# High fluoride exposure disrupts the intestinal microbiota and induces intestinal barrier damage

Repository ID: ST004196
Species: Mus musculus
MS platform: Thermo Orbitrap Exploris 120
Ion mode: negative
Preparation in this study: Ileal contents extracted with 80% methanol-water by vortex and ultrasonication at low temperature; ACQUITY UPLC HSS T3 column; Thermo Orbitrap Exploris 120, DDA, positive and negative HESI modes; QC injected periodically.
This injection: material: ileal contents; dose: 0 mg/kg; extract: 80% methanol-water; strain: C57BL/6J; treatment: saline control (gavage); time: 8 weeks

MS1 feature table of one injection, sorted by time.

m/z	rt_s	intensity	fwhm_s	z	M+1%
523.326	270	4.5e5	4	-	-
462.285	271	2.8e6	4	1	31
481.316	271	1.8e6	3	1	35
197.807	271	1.4e6	4	-	-
498.744	271	1.1e6	1	2	45
301.201	271	5.9e5	2	-	-
473.256	271	1.3e6	2	1	32
499.271	271	1.3e6	5	-	-
936.551	271	1.1e6	2	-	-
807.503	271	9.1e5	2	1	47
950.530	271	7.8e5	4	-	-
868.556	271	7.5e5	1	-	-
208.579	271	6.3e5	3	-	-
368.153	271	6.2e5	6	-	-
478.316	271	4.8e5	5	-	-
888.582	271	3.7e6	2	1	48
216.853	271	2.2e6	10	-	-
870.571	271	1.9e6	2	1	52
529.773	271	1.2e6	2	-	-
996.607	271	1.1e6	2	-	-
453.738	271	9.1e5	2	-	-
762.422	271	8.4e5	1	1	60
979.592	271	7.0e5	1	-	-
994.592	271	7.0e5	1	-	-
500.277	271	3.4e6	2	1	29
913.614	271	1.3e6	2	1	50
572.325	271	1.1e6	6	-	-
562.313	271	1.1e6	7	-	-
527.295	271	1.1e6	2	-	-
548.231	271	7.6e5	4	-	-
562.232	271	6.7e5	1	-	-
450.312	271	5.3e5	3	-	-
501.262	272	1.9e6	4	-	-
733.414	272	8.8e5	2	-	-
552.299	272	6.3e5	5	-	-
90.618	272	2.1e6	1	-	-
857.596	272	1.5e6	2	1	29
454.246	272	1.2e6	7	-	-
96.955	272	1.2e6	2	-	-
893.572	272	7.0e5	3	-	-
462.321	272	6.5e5	3	-	-
393.100	272	6.2e5	5	-	-
390.195	272	5.9e5	4	-	-
97.067	272	5.8e5	2	-	-
537.304	272	5.3e5	2	-	-
449.309	272	3.5e6	3	-	-
90.842	272	1.8e6	1	-	-
910.051	272	1.2e6	2	-	-
377.105	272	1.0e6	5	-	-
283.154	272	8.3e5	3	-	-
924.556	272	7.2e5	2	-	-
855.545	272	6.5e5	3	2	99
500.759	272	3.0e6	6	-	-
113.322	272	1.2e6	6	-	-
454.320	272	9.6e5	7	-	-
90.954	272	4.8e5	2	-	-
856.592	273	2.7e6	2	-	-
815.488	273	2.5e6	1	-	-
815.666	273	1.9e6	1	-	-
868.556	273	9.7e5	2	-	-
570.309	273	8.3e5	8	-	-
611.423	273	6.5e5	2	2	119
852.546	273	2.5e6	7	-	-
898.529	273	2.2e6	3	1	32
771.503	273	2.0e6	3	1	58
99.615	273	6.9e5	3	-	-
400.179	273	5.7e5	3	-	-
829.546	273	3.0e6	4	-	-
363.216	273	2.7e6	2	1	32
909.045	273	1.1e6	6	2	80
217.854	273	7.3e5	6	-	-
607.129	273	6.2e5	3	-	-
476.300	273	5.9e5	3	-	-
891.491	274	2.9e6	2	1	47
527.267	274	1.9e6	8	-	-
463.196	274	1.7e6	3	1	40
463.142	274	1.4e6	2	-	-
342.173	274	1.1e6	4	-	-
90.171	274	8.6e5	2	-	-
113.320	274	4.9e5	3	-	-
112.985	274	4.7e5	3	-	-
90.617	274	1.8e6	3	-	-
521.184	274	1.3e6	2	-	-
940.588	274	1.2e6	8	-	-
844.525	274	5.8e5	2	-	-
465.322	274	2.9e6	2	1	40
893.506	274	2.9e6	2	-	-
511.327	274	2.9e6	2	1	38
560.271	274	1.9e6	3	1	44
523.200	274	1.4e6	2	-	-
809.519	274	1.4e6	1	-	-
439.225	274	1.3e6	1	-	-
904.559	274	8.3e5	4	1	65
869.572	274	8.1e5	2	-	-
509.311	274	8.1e5	1	-	-
524.202	274	8.0e5	1	-	-
457.225	274	7.4e5	2	-	-
351.218	274	7.1e5	3	-	-
422.261	274	6.8e5	2	-	-
463.306	274	6.5e5	8	-	-
